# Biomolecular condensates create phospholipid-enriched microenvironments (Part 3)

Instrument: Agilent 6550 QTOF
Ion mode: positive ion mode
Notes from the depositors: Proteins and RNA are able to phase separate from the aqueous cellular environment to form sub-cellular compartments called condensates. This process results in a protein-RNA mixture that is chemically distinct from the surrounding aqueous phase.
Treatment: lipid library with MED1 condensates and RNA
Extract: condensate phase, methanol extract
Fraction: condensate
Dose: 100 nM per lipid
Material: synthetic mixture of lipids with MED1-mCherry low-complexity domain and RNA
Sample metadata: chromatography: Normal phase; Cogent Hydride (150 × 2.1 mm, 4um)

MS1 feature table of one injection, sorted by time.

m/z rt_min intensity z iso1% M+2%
1009.171 16.90 4.7e3 - - -
371.318 16.90 4.5e3 - - -
339.225 16.92 4.7e3 - - -
269.173 16.93 5.7e3 - - -
335.331 16.93 4.6e3 - - -
313.984 16.93 4.1e3 - - -
673.116 16.98 2.3e4 1 27 -
271.226 16.98 3.5e3 - - -
643.346 17.02 3.4e3 - - -
1031.152 17.02 3.2e3 - - -
695.098 17.03 1.7e4 - - -
211.132 17.03 2.7e3 - - -
331.220 17.03 2.7e3 - - -
199.169 17.05 5.2e3 - - -
102.054 17.05 4.1e3 - - -
413.336 17.05 3.2e3 - - -
275.169 17.05 3.2e3 - - -
427.282 17.06 1.0e4 - - -
665.150 17.06 5.5e3 - - -
261.241 17.06 5.0e3 - - -
313.273 17.06 4.1e3 - - -
299.256 17.06 4.0e3 - - -
421.333 17.06 3.2e3 - - -
287.197 17.06 3.1e3 - - -
401.212 17.06 2.7e3 - - -
335.132 17.08 3.7e3 - - -
238.144 17.08 3.4e3 - - -
263.162 17.08 3.3e3 - - -
227.128 17.08 2.8e3 - - -
345.238 17.08 2.6e3 - - -
280.200 17.08 2.6e3 - - -
309.279 17.08 2.5e3 - - -
675.468 17.08 2.3e3 - - -
245.188 17.08 1.9e3 - - -
289.245 17.10 3.6e3 - - -
185.117 17.10 2.7e3 - - -
109.101 17.10 2.5e3 - - -
215.164 17.10 2.4e3 - - -
119.085 17.11 1.0e4 - - -
243.195 17.11 3.2e3 - - -
387.284 17.11 2.4e3 - - -
236.131 17.11 2.0e3 - - -
385.304 17.13 4.3e3 - - -
285.132 17.13 2.9e3 - - -
267.231 17.13 2.3e3 - - -
203.144 17.13 2.1e3 - - -
399.319 17.15 3.5e3 - - -
344.223 17.15 3.0e3 - - -
175.111 17.15 2.9e3 - - -
259.163 17.15 2.9e3 - - -
129.102 17.15 2.8e3 - - -
359.184 17.16 4.8e3 - - -
235.203 17.16 3.0e3 - - -
303.269 17.16 2.7e3 - - -
428.284 17.16 2.6e3 - - -
372.318 17.16 2.1e3 - - -
342.015 17.16 2.0e3 - - -
747.479 17.18 5.9e3 1 49 -
223.128 17.18 3.9e3 - - -
229.143 17.18 3.7e3 - - -
280.207 17.18 2.7e3 - - -
451.316 17.18 2.3e3 - - -
123.081 17.18 2.3e3 - - -
397.341 17.18 2.2e3 - - -
266.255 17.18 2.1e3 - - -
688.135 17.18 1.8e3 - - -
327.251 17.20 8.7e3 1 28 -
386.260 17.20 3.2e3 - - -
201.112 17.20 2.7e3 - - -
387.251 17.20 2.5e3 - - -
323.255 17.20 2.4e3 - - -
441.368 17.20 2.3e3 - - -
257.076 17.20 2.2e3 - - -
207.136 17.20 2.0e3 - - -
322.316 17.20 1.8e3 - - -
368.096 17.21 8.7e3 - - -
313.197 17.21 5.2e3 - - -
345.201 17.21 3.3e3 - - -
474.268 17.21 3.1e3 - - -
314.269 17.23 2.3e3 - - -
341.311 17.23 2.3e3 - - -
229.179 17.25 3.3e3 - - -
357.310 17.25 3.0e3 - - -
487.303 17.25 2.9e3 - - -
401.301 17.25 2.4e3 - - -
286.209 17.25 2.3e3 - - -
268.162 17.25 2.0e3 - - -
208.170 17.26 3.2e3 - - -
292.276 17.26 2.3e3 - - -
298.207 17.26 2.0e3 - - -
696.101 17.28 4.4e3 - - -
299.255 17.28 4.2e3 - - -
263.164 17.28 3.7e3 - - -
271.199 17.28 3.5e3 - - -
259.167 17.28 2.9e3 - - -
355.223 17.28 2.9e3 - - -
239.199 17.28 2.6e3 - - -
303.229 17.28 2.3e3 - - -
203.142 17.28 2.3e3 - - -
252.163 17.28 2.1e3 - - -
